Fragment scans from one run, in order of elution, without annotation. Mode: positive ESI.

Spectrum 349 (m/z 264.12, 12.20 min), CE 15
main peaks [>10%]: 53.0362	55.0540	81.0694	89.0368	93.0674	95.0844	97.0979	103.0529	109.0992	120.0920	121.1001	147.1162	154.1047	175.1075	179.0850	181.1571	205.0088	207.1056	222.9356	248.9876	250.9619	261.1280

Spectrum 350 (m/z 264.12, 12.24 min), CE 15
main peaks [>10%]: 67.0508	81.0697	90.0322	95.0685	95.0856	97.0691	109.0985	133.0981	151.0756	155.0815	165.0665	176.0502	178.1172	189.1282	192.0897	196.1084	207.1757	209.1292	239.1397	240.0889	245.0389	250.9602

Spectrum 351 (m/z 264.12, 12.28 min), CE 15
main peaks [>10%]: 91.0552	95.0838	105.0448	105.0706	110.0254	135.0748	139.9814	147.1147	150.1362	161.1328	171.1173	179.0673	184.0697	193.1939	194.9831	202.9964	217.0954	222.1825	235.1269	238.1342	249.9806	252.1394

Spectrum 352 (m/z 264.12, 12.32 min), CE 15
main peaks [>10%]: 67.0543	79.0533	81.0694	95.0578	108.0811	114.0642	122.0933	124.1141	135.1150	135.9444	136.1436	139.9538	172.9864	181.1270	193.1894	206.9919	209.1101	211.1101	211.1393	222.1228	222.1830	245.0023

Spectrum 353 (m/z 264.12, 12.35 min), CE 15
main peaks [>10%]: 79.0539	91.0523	95.0833	111.0768	119.0829	121.1001	122.0038	135.1115	136.1188	137.0415	141.0688	147.0007	147.1080	151.1114	166.1210	168.0981	171.9904	178.0782	181.1319	194.0057	218.0850	249.1431

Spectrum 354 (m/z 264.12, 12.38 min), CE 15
main peaks [>10%]: 79.0542	93.0444	100.9535	105.0700	108.0042	109.0995	132.1519	134.1027	138.1271	165.0659	174.1265	192.0608	194.0067	195.0802	207.0720	214.0535	214.0938	224.1380	233.0808	238.1967	248.0782	252.0477

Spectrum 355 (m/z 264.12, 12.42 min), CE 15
main peaks [>10%]: 57.9330	81.0687	110.0676	115.0356	124.9616	128.9978	133.0302	135.0796	137.0811	143.9891	146.0192	160.0753	162.0858	180.9785	193.0990	195.1153	196.0919	209.1294	217.0670	220.1141	235.1760	237.1898

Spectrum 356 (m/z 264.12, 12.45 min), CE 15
main peaks [>10%]: 67.0530	91.0541	95.0837	105.0477	105.0660	105.0718	106.0742	109.0989	114.0978	116.0606	119.8743	127.0726	138.1819	139.0503	146.0220	167.0677	176.1036	176.9835	179.0009	193.1348	216.9990	226.0947

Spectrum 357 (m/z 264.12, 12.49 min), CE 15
main peaks [>10%]: 84.0800	91.0527	93.0739	98.9830	105.0689	109.1004	110.0696	122.0915	123.1167	141.0668	145.0754	150.0771	153.0609	154.1213	165.1252	175.0754	194.1367	195.1520	225.0761	230.1651	237.0503	255.9644

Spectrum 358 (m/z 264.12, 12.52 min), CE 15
main peaks [>10%]: 72.0809	81.0438	93.0683	101.0698	119.0814	119.0859	129.0654	152.0686	153.9146	156.0532	175.0144	175.0937	178.0691	181.1324	184.1247	192.9757	193.0944	238.7377	249.1052	249.9855	250.1525	250.9621

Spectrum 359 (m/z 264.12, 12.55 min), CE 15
main peaks [>10%]: 90.9473	91.0532	98.0982	106.0652	109.0640	109.0982	118.0655	131.0853	133.1014	137.0437	141.0697	146.0986	160.0840	174.1042	178.9969	181.1291	181.9554	186.1273	193.0941	202.0756	206.1021	225.1231

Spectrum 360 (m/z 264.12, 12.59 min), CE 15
main peaks [>10%]: 67.0544	82.0642	95.0862	96.0876	107.0821	107.0861	109.1027	115.0554	119.0843	131.0474	147.1127	150.1146	151.1098	152.0680	155.0833	165.1552	169.0453	180.0953	181.1261	194.1088	195.1475	201.0982

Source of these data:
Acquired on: Waters SYNAPT G2-S
